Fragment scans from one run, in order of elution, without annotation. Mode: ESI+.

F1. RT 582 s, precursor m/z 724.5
635.4,53
637.5,62
643.0,51
650.4,46
669.0,61
686.9,55
687.9,53
688.8,56
689.8,54
706.5,100
707.0,60
707.7,55
707.9,53
708.6,67

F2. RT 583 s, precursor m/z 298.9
118.5,29
136.4,52
227.2,30
243.4,36
244.8,30
251.3,47
261.3,41
263.3,31
277.2,40
279.3,100
280.2,36
281.0,54
281.5,28
282.0,53

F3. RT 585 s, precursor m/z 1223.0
716.1,4
878.1,11
1040.1,37
1041.1,4
1222.9,100
1223.2,32

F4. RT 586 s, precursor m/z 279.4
120.4,62
166.2,49
204.5,29
216.2,41
230.6,31
233.2,100
233.4,41
235.1,27
237.0,26
260.0,51
260.3,30
261.2,81
263.3,31
270.8,28

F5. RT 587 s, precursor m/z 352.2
217.3,3
231.3,6
245.4,4
307.6,5
309.3,6
315.3,4
329.3,100
329.6,23
330.3,30
331.0,8
331.5,4
333.1,5
333.4,4
334.1,6

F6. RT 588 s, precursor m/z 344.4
189.3,46
213.3,49
228.3,32
230.0,27
283.2,33
298.2,21
305.9,35
307.1,29
308.2,23
309.2,30
325.1,33
326.1,27
327.2,100
328.1,50

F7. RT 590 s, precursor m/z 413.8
177.0,19
281.2,19
299.3,19
316.2,21
326.2,26
333.9,20
371.2,47
394.1,19
395.3,100
396.2,30
396.5,18
397.3,49
397.5,27
406.2,34

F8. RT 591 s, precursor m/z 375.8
233.2,26
261.3,75
269.3,27
287.1,26
302.3,52
331.1,28
343.6,34
346.6,37
352.3,49
356.2,100
357.1,77
358.2,27
359.2,61
364.4,38

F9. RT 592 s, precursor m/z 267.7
193.1,34
209.6,22
220.2,22
223.2,62
223.8,27
225.3,36
227.1,29
248.1,28
249.2,100
250.3,87
251.2,84
252.2,28
258.3,27
260.2,22

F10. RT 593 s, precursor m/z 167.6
109.6,21
111.6,38
118.4,21
121.3,48
124.5,19
126.3,100
126.6,17
127.4,58
130.4,18
133.3,31
135.6,19
143.4,42
144.2,29
149.4,36

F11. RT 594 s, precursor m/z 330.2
107.8,20
136.5,20
185.4,14
189.4,13
199.3,33
266.6,23
285.0,16
289.2,17
296.5,25
301.1,13
311.2,31
312.1,41
313.3,100
314.4,24

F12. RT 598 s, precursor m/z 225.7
142.2,16
143.3,16
181.0,28
182.3,24
183.2,30
185.1,51
187.1,49
201.0,18
205.1,43
206.2,81
207.2,100
208.3,34
210.0,22
224.0,16

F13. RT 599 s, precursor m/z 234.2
104.8,14
130.4,17
187.2,17
188.2,13
192.2,23
193.2,23
214.5,15
215.2,50
216.2,100
216.6,18
217.2,43
218.1,11
226.5,24
230.1,15

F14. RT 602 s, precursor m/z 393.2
190.3,19
204.2,72
229.2,33
261.1,32
263.3,20
277.2,30
279.2,40
356.1,39
374.1,42
375.1,48
376.0,39
377.1,23
384.8,21
386.3,100

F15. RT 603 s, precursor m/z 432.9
217.3,22
300.2,20
319.1,28
326.3,18
333.6,19
359.0,23
361.0,19
395.3,100
395.9,25
396.5,27
397.2,26
413.4,98
414.2,46
415.3,44

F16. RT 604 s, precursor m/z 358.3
215.2,36
228.2,47
229.1,34
254.1,34
273.0,44
276.2,58
307.9,44
311.2,36
320.4,36
329.8,39
339.1,66
340.3,100
341.3,78
342.1,59

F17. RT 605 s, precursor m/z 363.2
213.2,45
216.2,31
251.1,40
276.6,34
294.0,33
305.8,45
328.0,34
335.3,41
343.6,33
344.1,73
345.2,100
347.2,39
352.6,32
353.8,34

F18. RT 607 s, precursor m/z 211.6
140.2,28
147.3,20
152.5,19
170.2,17
173.1,25
179.4,34
182.5,19
183.3,100
189.0,24
192.2,61
193.3,33
194.1,44
195.2,44
196.3,32

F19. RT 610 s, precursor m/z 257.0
103.5,32
173.2,23
185.2,31
195.2,23
201.4,20
211.4,23
215.1,50
219.3,23
237.3,100
237.8,24
238.3,20
239.2,35
239.6,20
240.3,20

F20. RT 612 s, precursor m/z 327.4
257.5,21
271.3,19
281.2,38
282.1,22
285.2,55
287.0,20
291.2,21
298.1,21
305.1,19
308.2,100
309.5,22
310.2,47
311.2,39
318.1,19

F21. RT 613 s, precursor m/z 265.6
111.7,39
186.1,40
187.3,55
194.2,45
220.3,75
221.2,37
222.1,38
229.1,51
233.3,42
246.2,68
247.2,100
247.4,42
249.2,86
250.1,37

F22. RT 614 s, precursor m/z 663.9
495.3,31
496.3,11
551.3,100
551.5,20
552.3,34
552.6,9
573.6,9
607.4,86
607.6,14
608.4,25
626.4,12
627.4,8
635.6,11
645.6,10

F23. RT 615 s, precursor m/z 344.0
185.4,28
189.2,25
211.3,29
213.3,100
227.2,47
229.2,27
297.2,21
304.1,18
308.0,23
309.1,20
324.2,33
325.0,16
325.4,18
327.4,32

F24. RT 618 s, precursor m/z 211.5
119.4,17
123.3,19
153.3,23
169.2,24
173.1,40
178.9,16
179.4,24
180.1,20
183.4,54
192.3,100
193.3,17
194.3,50
195.4,25
208.5,15

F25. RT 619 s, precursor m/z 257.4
195.2,47
196.3,53
211.2,49
212.0,54
215.1,100
238.2,71
238.5,40
239.2,90
240.0,62
240.3,33
241.2,70
244.3,47
249.0,50
257.1,57

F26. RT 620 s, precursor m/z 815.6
269.0,22
285.1,16
299.2,20
355.0,100
357.1,12
577.4,11
653.8,10
660.0,13
662.8,12
702.4,10
726.9,10
750.6,11
777.9,18
796.6,21

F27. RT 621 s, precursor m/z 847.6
616.0,66
661.6,57
662.9,67
674.0,83
697.6,81
710.5,76
728.1,83
757.5,80
775.4,63
797.5,70
805.5,100
807.8,94
809.9,83
827.5,56

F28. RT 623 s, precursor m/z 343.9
185.3,76
186.4,20
199.3,26
213.3,100
227.3,55
229.3,32
255.2,17
308.1,19
319.1,31
325.3,21
326.1,30
327.2,41
327.5,23
328.3,17

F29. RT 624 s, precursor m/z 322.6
183.5,35
224.2,38
233.0,35
251.4,70
252.5,50
275.4,40
277.3,38
280.0,53
285.0,41
288.3,51
303.2,58
304.2,100
305.2,100
312.5,37

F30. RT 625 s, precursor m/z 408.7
199.3,45
227.3,100
242.2,23
261.2,21
262.0,19
363.3,26
365.9,23
371.9,20
372.2,22
374.9,54
389.3,32
390.1,49
391.1,56
392.1,24

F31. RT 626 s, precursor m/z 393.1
149.3,43
204.2,80
261.0,33
277.2,41
279.1,68
295.3,30
328.2,36
358.1,36
374.3,31
375.2,100
376.1,90
376.3,31
385.9,91
386.1,32

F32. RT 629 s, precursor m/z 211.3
138.5,43
155.4,32
166.3,31
171.3,32
172.2,58
173.2,50
177.3,39
181.3,58
183.2,100
188.1,32
192.3,55
193.2,75
194.3,60
195.2,85

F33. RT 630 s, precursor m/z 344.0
185.4,37
199.3,12
211.2,14
213.3,100
227.3,44
229.1,18
263.1,12
312.3,12
320.9,10
324.2,18
325.2,30
326.2,27
326.4,11
327.2,24

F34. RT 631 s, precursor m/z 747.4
423.2,19
509.2,24
510.3,17
559.4,18
631.0,19
632.4,21
647.8,20
677.5,92
678.5,42
679.4,22
681.8,17
729.8,39
730.6,34
747.6,100

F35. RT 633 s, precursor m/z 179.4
120.6,6
134.5,6
137.5,100
137.8,10
138.4,12
141.3,8
144.3,12
158.9,14
160.2,13
162.2,13
164.3,15
168.9,7
169.8,8
176.8,11

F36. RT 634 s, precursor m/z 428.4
219.2,36
227.1,38
247.3,47
312.3,77
324.2,24
331.2,27
348.2,28
391.3,24
393.4,35
409.2,42
410.1,64
411.3,100
411.6,26
412.2,40

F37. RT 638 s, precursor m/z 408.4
199.4,55
227.3,100
261.4,16
348.1,29
349.2,24
361.6,17
362.9,16
378.5,18
389.2,33
390.3,30
391.0,34
392.1,21
399.1,32
401.5,22

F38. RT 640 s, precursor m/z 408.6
199.4,66
200.2,25
227.3,100
227.6,58
242.2,22
250.1,23
294.2,30
329.8,30
360.9,24
383.9,25
389.2,95
390.2,40
392.1,47
394.5,40

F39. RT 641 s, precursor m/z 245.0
120.6,26
136.9,21
144.5,21
175.3,25
187.3,25
199.3,41
216.0,20
217.2,43
218.1,20
225.2,44
226.3,100
228.3,28
234.8,27
239.1,29

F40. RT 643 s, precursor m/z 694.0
309.4,27
428.4,29
497.0,41
553.4,30
559.0,30
603.6,33
622.8,25
640.4,31
657.0,47
657.9,24
659.2,26
659.9,100
665.3,34
684.5,30

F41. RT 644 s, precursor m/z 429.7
247.3,26
319.0,24
331.2,20
347.2,20
359.3,19
383.3,18
395.4,51
410.2,38
411.3,100
411.5,29
412.2,42
412.6,22
413.3,72
414.2,25

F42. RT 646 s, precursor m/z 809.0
589.5,39
663.1,41
720.1,31
743.4,42
744.4,30
747.0,35
768.9,64
770.6,57
771.7,100
772.0,59
772.8,56
773.8,84
789.8,60
790.3,30

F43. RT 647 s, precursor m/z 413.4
261.2,36
356.3,35
360.1,33
362.9,43
371.6,34
372.0,58
375.8,44
394.2,36
395.3,100
395.6,53
396.3,58
397.2,49
397.4,36
404.1,39

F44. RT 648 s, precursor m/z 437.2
245.2,36
320.1,29
322.2,25
365.2,23
371.0,46
374.6,21
400.0,28
401.2,29
401.8,32
403.1,29
417.2,31
418.2,90
419.2,100
420.2,56

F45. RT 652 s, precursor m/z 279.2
120.4,71
166.3,100
215.9,42
233.3,82
234.3,47
237.1,81
260.0,32
261.1,74
262.2,33
264.2,47
269.7,54
271.5,37
272.1,32
274.0,54

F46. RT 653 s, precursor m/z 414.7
227.3,13
253.3,17
277.1,12
284.4,16
303.1,14
327.2,20
371.5,21
379.2,13
395.4,100
396.3,39
396.6,13
397.3,40
398.2,30
406.1,19

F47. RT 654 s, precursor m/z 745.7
505.0,47
509.3,42
591.4,36
604.8,39
650.4,39
662.5,34
677.5,100
683.8,36
703.1,52
707.8,55
708.8,67
709.9,47
711.0,36
730.3,86

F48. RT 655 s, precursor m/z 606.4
428.0,56
488.6,100
489.1,74
515.5,51
540.0,49
544.5,50
546.8,70
547.5,71
564.6,51
569.0,52
584.9,61
588.3,91
589.4,76
590.4,66

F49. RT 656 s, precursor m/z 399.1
229.2,33
275.4,41
284.2,63
286.1,56
288.3,36
337.2,51
340.1,35
341.3,33
355.8,45
363.1,37
380.2,59
381.2,100
382.2,65
383.1,77

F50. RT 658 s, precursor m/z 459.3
247.3,50
249.2,49
277.5,41
327.2,71
360.1,50
406.2,47
421.8,99
424.0,54
432.4,43
435.8,39
441.2,100
442.2,83
443.2,52
451.6,45

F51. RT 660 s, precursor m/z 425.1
277.2,68
311.2,100
339.2,49
358.3,50
378.1,73
387.0,55
388.1,54
390.9,49
398.3,57
405.3,57
406.2,51
407.3,85
408.1,77
409.3,87

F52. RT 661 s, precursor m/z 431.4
199.1,31
320.9,35
394.4,28
395.4,62
396.4,29
397.0,24
401.1,21
411.3,27
412.3,36
413.3,95
413.5,43
414.2,47
414.5,29
415.2,100

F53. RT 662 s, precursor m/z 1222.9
716.0,5
878.1,20
879.1,3
1040.1,36
1040.4,4
1041.1,9
1222.9,100
1223.2,30

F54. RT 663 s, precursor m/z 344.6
185.4,75
189.3,8
199.4,8
213.3,100
213.5,28
214.3,13
227.3,12
310.1,13
325.1,13
325.5,9
326.2,20
327.2,25
328.4,31
335.7,13

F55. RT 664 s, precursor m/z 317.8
157.3,13
185.3,19
188.2,77
205.2,100
206.3,16
227.2,14
228.3,13
272.3,15
289.1,14
295.9,22
298.3,12
299.2,59
300.3,35
301.2,34

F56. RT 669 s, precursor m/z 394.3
186.2,23
204.2,59
231.0,39
239.3,33
277.2,28
285.3,30
350.0,22
359.2,28
371.4,41
372.1,23
375.1,100
376.2,76
378.1,60
386.6,29

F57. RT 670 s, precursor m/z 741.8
299.1,95
359.0,71
415.1,38
429.1,100
502.4,42
503.1,47
504.1,52
508.9,34
565.8,47
617.8,34
679.0,34
688.1,49
704.5,45
724.8,34

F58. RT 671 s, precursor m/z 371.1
111.6,38
187.1,27
229.3,27
255.2,56
326.2,27
327.2,30
334.1,36
341.3,30
351.2,24
352.3,29
353.1,59
354.2,79
355.1,100
356.1,26

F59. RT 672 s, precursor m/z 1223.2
716.0,3
858.2,3
878.1,12
878.3,2
1040.1,37
1040.3,5
1222.9,100
1223.2,42

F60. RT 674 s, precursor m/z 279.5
120.5,63
149.3,25
166.3,100
167.4,30
191.3,29
233.3,62
234.2,25
237.0,75
238.9,30
253.3,26
260.1,68
261.2,60
262.1,52
263.2,54

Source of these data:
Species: Actinobacteria
Mass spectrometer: amaZon ETD
Preparation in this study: 1 L cultures in IPS-2 medium extracted with EtOAc or BuOH; 100 ug analysed by LC-MS/MS on amaZon ETD ion trap.
Sample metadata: method: amaZon ETD ion trap; extract: butanol; strain: CNQ796; medium: IPS-2
Study: actinomycete CNQ796, CNQ027, CNP993, CNP994, CNT335, CNX449, CNX657 extracts
MassIVE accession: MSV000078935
